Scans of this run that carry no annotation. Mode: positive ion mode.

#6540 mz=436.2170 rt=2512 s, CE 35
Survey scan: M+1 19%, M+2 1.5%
strong (>30%): 401.1032 402.1502 383.2206 391.0818 419.2607
medium (5-30%): 384.2847 137.1531 211.1781 264.9442 135.0783 418.4061 362.8967 249.0350 391.9582 275.2111 138.1581 399.0080 265.8728 428.4205 399.9381 365.2473 279.0987

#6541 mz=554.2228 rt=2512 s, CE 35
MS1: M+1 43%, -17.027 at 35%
strong (>30%): 375.1592 536.4623 535.3836 480.1809 544.8908 432.3021 507.6920 518.3073 407.4448 495.7042
medium (5-30%): 506.5325 356.6683 344.2531 537.6729 355.2444 491.1947 330.0109 431.1166 519.2092 456.3621 335.3091 328.1799

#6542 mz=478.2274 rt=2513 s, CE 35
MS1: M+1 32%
strong (>30%): 460.1960 461.2620
medium (5-30%): 331.0440 349.3911 265.0710 430.2068 306.0826 434.1717 177.0132 468.9142 295.7987 233.0443 443.3768 431.4909 310.2440 351.1075 442.4179 311.3729 419.2728
weak (<5%): 404.3881 324.9141 432.4123

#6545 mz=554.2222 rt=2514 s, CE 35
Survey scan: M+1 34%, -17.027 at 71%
strong (>30%): 536.1202 425.1210
medium (5-30%): 545.4034 489.3943 544.7171 512.5343 303.1546 343.2338 391.1380 392.1519 374.9918 467.2744 517.4637 537.6976 407.3265 394.2877 518.4338 523.2563 421.8015 435.3157 492.1339 486.2449

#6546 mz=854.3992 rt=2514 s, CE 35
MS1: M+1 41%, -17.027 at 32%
strong (>30%): 836.3309 841.9309 751.9751 698.9944 749.6352 634.2612 501.5443 734.3459
medium (5-30%): 802.7656 459.2611 496.1506 614.5594 692.5842 678.2516 707.5664 762.9284 684.3865 427.3406 722.1885 478.0446 689.3118 671.4133

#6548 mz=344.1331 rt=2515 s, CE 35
strong (>30%): 326.2163 327.0016 325.2344 160.9961
medium (5-30%): 312.2406 162.0439 165.0386 334.4033 311.1574 297.9833 335.3352
weak (<5%): 163.0634 316.2179 223.0872 180.1383 300.0587 315.2091 213.0934

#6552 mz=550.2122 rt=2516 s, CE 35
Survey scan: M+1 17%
strong (>30%): 195.1492
medium (5-30%): 532.2977 531.2068 338.9821 533.1890 321.0892 421.0156 388.1462 387.1407 504.3377 541.5773 512.1365
weak (<5%): 461.2792 167.0215 501.1990 357.4166 540.8309 458.9891 417.4839 506.4917 463.8234 419.7302

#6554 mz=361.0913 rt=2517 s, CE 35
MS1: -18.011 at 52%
strong (>30%): 343.2920
weak (<5%): 315.2206 317.0945 231.1103 330.0688 205.2455 298.7063 300.2778 199.0582 311.8489 229.0840 345.6924 177.8666 276.0822 247.9547 317.9432 320.0465

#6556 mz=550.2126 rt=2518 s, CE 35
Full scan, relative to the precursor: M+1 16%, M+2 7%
strong (>30%): 195.1287
medium (5-30%): 532.4286 388.2284 531.4883 533.4512 540.8693
weak (<5%): 338.9155 163.1509 321.0372 387.0485 373.2777 506.4630 385.1610 303.2036 470.0280 370.1697 490.2260 468.8395 345.1616 371.6667 413.1339 537.6523

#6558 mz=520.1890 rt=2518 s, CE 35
strong (>30%): 355.1370 373.0089 502.2511 358.1491 337.2219 357.2341
medium (5-30%): 325.2401 177.0632 501.2653 178.9725 484.3337 341.1707 323.1541 510.9600 339.1885 472.1801 297.2580 188.0729 356.0888 376.7574 503.1976 434.2908

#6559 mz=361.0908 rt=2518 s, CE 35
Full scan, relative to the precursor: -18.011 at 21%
strong (>30%): 343.1777
medium (5-30%): 342.3921 352.0456 317.2605
weak (<5%): 333.2449 315.2117 331.0287 325.1147 353.0812 300.9774 258.8662 306.7687 297.2379 180.9077 205.1810

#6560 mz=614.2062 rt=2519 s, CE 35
strong (>30%): 569.3641 570.4070
medium (5-30%): 365.1769 247.1003 282.7021 273.0869 596.2986 271.1660 451.3665 265.0760 272.3367 595.3615 559.2346 274.2671 549.0884
weak (<5%): 591.5316 587.3702 209.1150 366.3365 407.2894 534.5714 485.3099

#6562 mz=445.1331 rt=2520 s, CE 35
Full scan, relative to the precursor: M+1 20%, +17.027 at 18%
strong (>30%): 197.0724 427.2281
medium (5-30%): 239.1976 305.1532 263.1654 409.1616 426.5096 391.2186 221.1298 287.1614 193.1271
weak (<5%): 247.1623 231.2261 436.2169 265.0052 371.6853 141.0025 249.0685 398.9991

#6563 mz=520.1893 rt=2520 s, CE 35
strong (>30%): 355.0959 357.0991 358.1857 502.3007 373.0370 337.0555 325.1370
medium (5-30%): 177.1042 503.2513 501.2440 340.2003 161.0748 341.2751 343.0934 339.3182 201.0676 509.9591 372.1080 511.4848 490.5343 455.6522 476.1782

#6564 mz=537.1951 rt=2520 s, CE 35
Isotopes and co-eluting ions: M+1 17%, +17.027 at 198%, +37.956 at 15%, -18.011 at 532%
strong (>30%): 519.3159 518.5322 375.1831
medium (5-30%): 501.3448 528.1241 289.1534 483.2550 528.9079 340.0392 323.0302 454.7224 309.2317 491.2134 329.1600 455.6951 507.2408 325.2180 361.2510 493.1617 271.0578 393.7940 477.1080

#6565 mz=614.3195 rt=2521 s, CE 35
strong (>30%): 247.0695 569.2993 444.5140 570.3764
medium (5-30%): 365.2245 596.4704 595.7390 265.0901 499.1790 604.2087 578.4128 451.3514 452.4694 591.2501 585.0930 485.2759 490.4079 272.9913 568.0979 402.3473 281.1699 445.3065

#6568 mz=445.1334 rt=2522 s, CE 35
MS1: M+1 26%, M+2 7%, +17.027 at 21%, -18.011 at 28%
strong (>30%): 197.0221 427.1924
medium (5-30%): 263.2203 409.0352 305.1072 426.4893 239.0331 221.1387 391.1675 265.0344 287.1154
weak (<5%): 193.0517 436.3402 400.3524 231.0169 380.7855 406.7153

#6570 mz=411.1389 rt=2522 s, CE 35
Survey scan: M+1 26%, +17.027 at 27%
strong (>30%): 393.1889
medium (5-30%): 349.2512
weak (<5%): 375.2101

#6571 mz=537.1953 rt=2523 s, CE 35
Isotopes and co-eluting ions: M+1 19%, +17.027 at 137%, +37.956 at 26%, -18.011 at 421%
strong (>30%): 519.2590 329.2401
medium (5-30%): 501.2432 517.9544 289.0328 491.1636 481.8268 316.9227 493.5052 381.3132 281.3483 295.0050 375.2115 206.8890 384.8715 354.3627 473.0688 272.9024 527.5933 496.0082 492.3903 507.3931

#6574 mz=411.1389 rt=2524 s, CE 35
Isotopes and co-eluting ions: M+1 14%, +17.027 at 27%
strong (>30%): 393.1372
weak (<5%): 349.1322 375.2153

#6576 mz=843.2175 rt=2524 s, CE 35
strong (>30%): 711.1653 549.1917 681.1956 463.2600 301.1679
medium (5-30%): 505.3504 595.1882 286.1044 705.5493 432.9113 433.5271
weak (<5%): 801.1404 735.4511 824.3368 825.5278 577.5725 757.2012 258.0793 667.3001 666.1072 831.4565 397.1243

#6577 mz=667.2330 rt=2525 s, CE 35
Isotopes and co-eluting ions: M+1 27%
strong (>30%): 634.3703 635.4149 513.2567 649.2137 249.1496
medium (5-30%): 632.9556 381.3797 534.7552 535.3851 576.8824 641.0101 400.4317 618.3716 636.4722 394.2738 504.5231 287.1043 617.5950 630.9800 505.5724 619.1811 650.5668

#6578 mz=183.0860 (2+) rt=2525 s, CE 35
strong (>30%): 165.0325 147.0132
medium (5-30%): 141.9746 129.0196 122.9470
weak (<5%): 111.0324 68.9615 155.0730 99.0295

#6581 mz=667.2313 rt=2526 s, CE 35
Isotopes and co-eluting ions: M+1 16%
strong (>30%): 634.4484 635.3993 513.2077 249.2471
medium (5-30%): 535.0301 648.6708 649.3956 287.2715 617.4271 363.0327 631.2606 381.1791 639.8646 595.8970 636.5534 581.2719 538.3616 650.3251
weak (<5%): 496.4758 632.2863 376.2628 554.2955

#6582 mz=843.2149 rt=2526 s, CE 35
strong (>30%): 711.3271 463.2007 549.3056 681.3714 301.2054
medium (5-30%): 595.3439 680.7310 710.5521 505.1473 799.3793 776.2891 825.2384 286.2011
weak (<5%): 693.3394 258.1877 753.1995 829.5683 614.2556 513.0836 692.6141 794.1558 825.9957

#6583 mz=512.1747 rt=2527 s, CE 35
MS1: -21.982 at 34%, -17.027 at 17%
strong (>30%): 333.0822
medium (5-30%): 494.2487 365.2244
weak (<5%): 493.4300 495.1197 155.0125 315.0377 477.1329

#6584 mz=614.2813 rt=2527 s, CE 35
strong (>30%): 247.0663 596.3798 569.4586 271.1201 282.8182 365.1874 272.2180 444.6762 273.0848 595.4774 424.9086
medium (5-30%): 407.1880 274.0404 540.6304 366.1777 570.4557 578.3259 234.2129 567.5938 265.1220 467.1986 568.7432

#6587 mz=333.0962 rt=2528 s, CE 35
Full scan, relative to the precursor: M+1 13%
strong (>30%): 155.0010 315.0553
medium (5-30%): 160.9967 177.0895 195.0519 126.9928 283.1254
weak (<5%): 139.0084 179.0842

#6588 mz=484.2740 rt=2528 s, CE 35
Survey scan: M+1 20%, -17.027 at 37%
strong (>30%): 466.3401
medium (5-30%): 467.3622 184.0699 335.0162 448.2843 465.3299 353.1712 305.1979
weak (<5%): 438.3545 395.4771 391.2205 439.3726 476.3601 333.2896 462.2740 368.2411 286.1805 424.0768 385.2009 354.3752

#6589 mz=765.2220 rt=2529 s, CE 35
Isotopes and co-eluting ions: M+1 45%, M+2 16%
strong (>30%): 746.4942 589.4471 579.2213 632.4602 747.3399 748.0657 721.8173
medium (5-30%): 602.5466 719.8973 694.9429 734.4892 687.1863 559.0104 699.8901 311.3636 701.7729 744.3064 584.5276 573.0882 505.0947 567.3909 728.3560

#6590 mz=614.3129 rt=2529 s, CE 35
strong (>30%): 596.4828 444.7929 273.1970 570.3594 485.3138 246.9726 272.0870 569.4190 249.0812 576.3081
medium (5-30%): 595.3021 424.8085 451.1579 551.1729 307.0430 452.3786 605.0333 449.1546 265.0588 597.9005 283.0078 577.8597

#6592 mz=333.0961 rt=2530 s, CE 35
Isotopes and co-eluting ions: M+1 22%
strong (>30%): 154.9670 315.0779
medium (5-30%): 161.0215 195.0149 177.0840 127.0398 283.1722
weak (<5%): 139.0785 178.9794 193.1136

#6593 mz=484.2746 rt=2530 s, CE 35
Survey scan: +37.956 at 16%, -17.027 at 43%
strong (>30%): 466.3448 467.4264
medium (5-30%): 184.1035 353.2730 448.2307 335.2884 304.9051 475.6764 333.2142
weak (<5%): 457.4432 351.4038 422.5025 396.1774 336.3790 478.0365 410.8285 438.4392 440.3647 251.1672 155.0404 397.1404 318.0294

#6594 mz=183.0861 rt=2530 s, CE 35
strong (>30%): 165.0046 147.0410
medium (5-30%): 129.0288 141.8788
weak (<5%): 123.1086 69.0386 98.9948 155.1704 111.0353

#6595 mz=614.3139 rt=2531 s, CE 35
strong (>30%): 424.8638 570.3730 595.5381 247.1255 596.5838 485.1295 569.3289
medium (5-30%): 248.8855 406.8362 282.8755 444.6799 571.2115 264.8934 366.1813 603.5323 601.3973 597.3292 231.1262 578.1512 449.1490 568.1976 515.5355

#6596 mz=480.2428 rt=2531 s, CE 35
strong (>30%): 462.2660 463.0110 151.1091 436.0695 471.8622
medium (5-30%): 415.2962 416.8770 397.0792 471.2549 351.2134 355.0157 394.1955 434.1653 420.3136 330.9774 414.3325 389.8970 450.4723 259.7356 226.0666 282.8337 363.9272

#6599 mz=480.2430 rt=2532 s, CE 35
strong (>30%): 462.2057 150.9683
medium (5-30%): 436.3647 471.8657 434.4594 468.0305 399.0301 394.4631 470.9129 463.2343 317.2422 390.3495 408.0265 312.9122 169.1412 412.7044 331.0248 332.9931 392.3865 356.1665 349.3259 435.3687

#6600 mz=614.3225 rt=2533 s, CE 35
strong (>30%): 596.3819 425.0026 247.2076 407.0138 274.0697 578.4745
medium (5-30%): 550.1458 539.7120 595.7397 568.1689 570.4481 248.9734 388.9816 569.3607 272.3120 437.1023 275.1703 548.9755 485.4455 438.3961 444.8572 418.1463

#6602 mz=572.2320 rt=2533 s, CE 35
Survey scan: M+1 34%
strong (>30%): 554.3400 508.9253 553.4338
medium (5-30%): 308.1411 443.1461 425.1741 554.9971 528.4943 536.0807 409.7984 329.4067 335.2634 395.2510 265.1907 507.6685 406.8291 562.7198 537.0209 307.1978 479.8765 407.6837 482.3876

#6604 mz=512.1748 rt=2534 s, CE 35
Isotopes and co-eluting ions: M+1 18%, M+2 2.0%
strong (>30%): 334.0895 333.0995
medium (5-30%): 365.2461 495.4464 155.1080
weak (<5%): 494.8416 467.1309 351.0268 494.2006 392.4694 316.0104

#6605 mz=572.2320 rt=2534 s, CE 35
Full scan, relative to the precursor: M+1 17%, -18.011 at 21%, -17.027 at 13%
strong (>30%): 554.3566
medium (5-30%): 553.5025 536.2463 509.1872 425.1626 491.2320 443.3654 308.1425 508.5223 329.3059 555.2552 537.1612 557.3854 274.3228
weak (<5%): 510.5037 264.0345 500.1258 562.9673 395.4318 506.4594 526.1569 518.6718

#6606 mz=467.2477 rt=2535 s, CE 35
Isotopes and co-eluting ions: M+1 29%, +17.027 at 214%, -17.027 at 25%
strong (>30%): 449.3479
medium (5-30%): 458.2229 423.3465 431.1910 419.4751 450.1852 386.2318 329.2083 365.2728 452.1313 440.3023 377.7643 421.0600 432.0236 422.2710 287.0403 406.4257 201.1788 415.4268 279.3327 357.3487 345.2695

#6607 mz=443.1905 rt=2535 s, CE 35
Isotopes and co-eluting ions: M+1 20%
strong (>30%): 262.9874 425.1704
medium (5-30%): 424.2774 233.0934 313.1423 281.2079 406.0285 245.0818 396.9994 215.1598 411.2206 289.2754 135.1029 251.0465 399.2344 301.1960 193.0682 407.2408
weak (<5%): 398.2929 266.3047 395.0796 369.3928

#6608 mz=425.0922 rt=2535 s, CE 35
strong (>30%): 407.1889 406.3136 261.0926
medium (5-30%): 389.1447 303.1469 364.9788 359.9255 417.1648 381.2146 390.2294 415.6515 378.2964 388.4591 263.2005 343.2363 245.1330 384.0149 249.0678 407.9801 323.1508 253.0740 379.3792

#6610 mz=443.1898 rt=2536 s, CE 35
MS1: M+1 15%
strong (>30%): 263.0983 425.1826 233.0195
medium (5-30%): 424.4769 280.7636 397.1955 313.0940 407.3405 406.2597 380.2858 251.0917 434.2082 399.3505 434.9809 261.2103 420.2487 327.1530
weak (<5%): 245.1632 382.1841 215.2182 135.1015 195.2277

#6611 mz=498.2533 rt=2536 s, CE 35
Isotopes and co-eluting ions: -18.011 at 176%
strong (>30%): 480.3263 462.4450
medium (5-30%): 412.5024 481.2884 330.7469 489.4123 301.2032 319.2041 169.1037 411.2585 396.2956 348.8026 348.1770 479.1506 488.6971 364.1030 451.7961 415.9595 426.1777 433.9003 473.8649 150.8594

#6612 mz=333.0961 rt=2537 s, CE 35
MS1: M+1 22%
strong (>30%): 154.9888 315.0773
medium (5-30%): 316.1350 155.9682 195.0529 161.0095 176.9839 126.9217 283.0794 138.9819
weak (<5%): 161.9333 284.1434 196.0902 177.9989 178.9961 193.1087

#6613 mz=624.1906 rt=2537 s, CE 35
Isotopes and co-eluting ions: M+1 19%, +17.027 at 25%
strong (>30%): 606.1568 333.1369
medium (5-30%): 426.3494 577.9638 579.4119 447.2648 609.2195 543.0031 607.3989 602.2149 580.2611 569.4642 444.4351 588.8221 458.2432 605.2473 494.2123 475.2212 587.8576 446.1501 599.6861 477.3777

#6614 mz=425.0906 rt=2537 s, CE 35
strong (>30%): 407.1850 388.9699 261.0177
medium (5-30%): 406.1783 415.4485 400.9098 392.7466 321.2274 358.9206 310.7723 303.1252 263.1128 360.6805 381.2245 380.2652 338.2045 378.9926 249.0900
weak (<5%): 294.0325 410.3378 252.8626 304.3528

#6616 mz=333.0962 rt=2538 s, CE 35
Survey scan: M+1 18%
strong (>30%): 154.9882 315.1389 316.1141
medium (5-30%): 155.9790 161.0420 195.0199 177.0245 127.0323 283.0806 284.1797 162.0905 178.1375
weak (<5%): 139.0194 196.1057 179.0532 193.0723 325.0240 127.9917

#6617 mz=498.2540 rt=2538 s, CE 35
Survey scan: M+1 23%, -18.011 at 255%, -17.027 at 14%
strong (>30%): 480.4662 412.3415
medium (5-30%): 479.7676 462.3074 301.1590 318.9356 452.3125 481.4568 382.2411 169.0663 186.8370 396.3593 453.4774 454.3372 488.7261 394.1384 489.5675 395.2916 463.1927
weak (<5%): 465.7317 364.7151 468.2581

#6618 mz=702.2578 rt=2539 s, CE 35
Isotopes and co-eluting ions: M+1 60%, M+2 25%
strong (>30%): 522.7159 315.2678 669.2665
medium (5-30%): 684.2508 683.3392 667.1149 540.3958 454.4189 477.4818 666.0013 657.3991 687.1373 573.4227 559.5868 640.4908 375.9352 620.1858 612.1515 614.2680 417.9429 440.9458 584.8022

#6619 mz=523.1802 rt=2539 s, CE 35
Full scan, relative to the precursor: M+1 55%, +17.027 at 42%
strong (>30%): 315.1149 505.2892 479.3942
medium (5-30%): 477.0837 449.4237 283.2207 358.1268 504.4973 495.4346 514.6118 450.0888 487.4114 486.1605 399.9230 405.9872 501.4975 353.3744 345.3156 210.2252 238.1936 461.4741 350.2391

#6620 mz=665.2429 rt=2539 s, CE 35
strong (>30%): 285.1379
medium (5-30%): 270.1671
weak (<5%): 647.3912 633.2936 621.0396 613.6619 619.1114 646.2358

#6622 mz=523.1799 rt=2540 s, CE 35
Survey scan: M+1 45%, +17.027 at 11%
strong (>30%): 315.1556 505.3936
medium (5-30%): 479.3619 477.1808 283.1282 459.0612 504.6718 476.3423 449.3619 387.2473 360.4398 514.5557 435.6810 356.2858 161.2056 361.3644 193.0598 450.9904 376.0307 353.7850
weak (<5%): 380.2646 277.2732

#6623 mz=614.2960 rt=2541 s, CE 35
strong (>30%): 596.2525 569.3375 437.4954
medium (5-30%): 595.3029 424.9883 539.8541 438.7731 516.0743 603.7380 366.2083 578.4100 484.1871 554.5020 333.1932 586.6692 485.5265 484.9260 412.4027 577.4427 597.2264 524.0455 543.2962

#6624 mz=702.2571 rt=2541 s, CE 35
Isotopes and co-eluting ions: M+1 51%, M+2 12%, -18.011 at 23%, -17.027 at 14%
strong (>30%): 522.9973 315.1931 522.3314
medium (5-30%): 683.4238 684.2308 686.5527 640.2690 657.4291 573.2416 516.4976 595.2408 653.8307 454.6757 580.3326 519.3206 540.1180 477.2576 572.2560 438.3933 626.7885 476.1322 255.1846

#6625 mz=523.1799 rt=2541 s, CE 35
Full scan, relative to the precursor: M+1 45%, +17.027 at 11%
strong (>30%): 459.7986 450.8408
medium (5-30%): 486.8047 408.2975 506.4309 370.8046 515.5242 418.3278
weak (<5%): 483.3780 240.2265 441.8095 422.0393 386.8575 505.2996 179.0877 484.2119 316.1377 479.2416

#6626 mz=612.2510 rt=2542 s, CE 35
strong (>30%): 271.1613 272.1215 273.1643 436.3023 594.3035 274.2762
medium (5-30%): 435.3359 593.1716 345.2196 602.3934 569.0403 234.2807 581.4094 576.7578 447.3735 556.7173 413.3781 548.3330 445.1823 325.1495 551.2419 421.4374

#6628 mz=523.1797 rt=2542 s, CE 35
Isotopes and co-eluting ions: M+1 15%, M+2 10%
strong (>30%): 459.8016 450.9149
medium (5-30%): 486.7906 408.2491 370.7711 506.4067 515.2455 441.9940
weak (<5%): 240.2341 418.2479 361.7703 315.1643 515.8990 316.1880 483.3366 308.2825 422.3695 478.1485 501.1185

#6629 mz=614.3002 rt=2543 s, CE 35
strong (>30%): 596.4841 437.4686 595.4763 539.6465 467.2397 485.0185 570.4570 597.3732 592.9217
medium (5-30%): 449.3204 548.8350 406.4846 497.7376 464.3574 552.5620 532.5838 342.0889 499.2071 366.1948 577.9759 412.2325 396.3655

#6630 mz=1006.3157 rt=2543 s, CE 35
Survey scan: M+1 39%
strong (>30%): 980.5308 988.0240 849.4019 843.2025 988.7792
medium (5-30%): 643.3368 512.4809 874.3348 958.0020 890.9961 832.4106 527.3296 829.4054 741.2021 877.6791 809.2416 440.3768 797.2625 916.5364 876.6632 585.4508 959.2280

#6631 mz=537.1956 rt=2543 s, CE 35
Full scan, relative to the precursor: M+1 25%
strong (>30%): 520.2994 330.1041 491.6505 328.9735 519.3994 481.1768 529.0554 473.2997 493.3809 389.0528 464.2354
medium (5-30%): 409.3123 479.0115 359.0560 476.8732 450.3874 399.4243 521.3578 484.3112 227.1859 510.3132 394.1309

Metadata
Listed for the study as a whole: Petroselinum crispum, blank sample
Instrument: LTQ-FT (Thermo Fisher Scientific)
Run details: treatment: cultivation shelf grown; tissue: root; cultivar: Paramount; organism: Petroselinum crispum
Study: LC-MS analysis of parsley
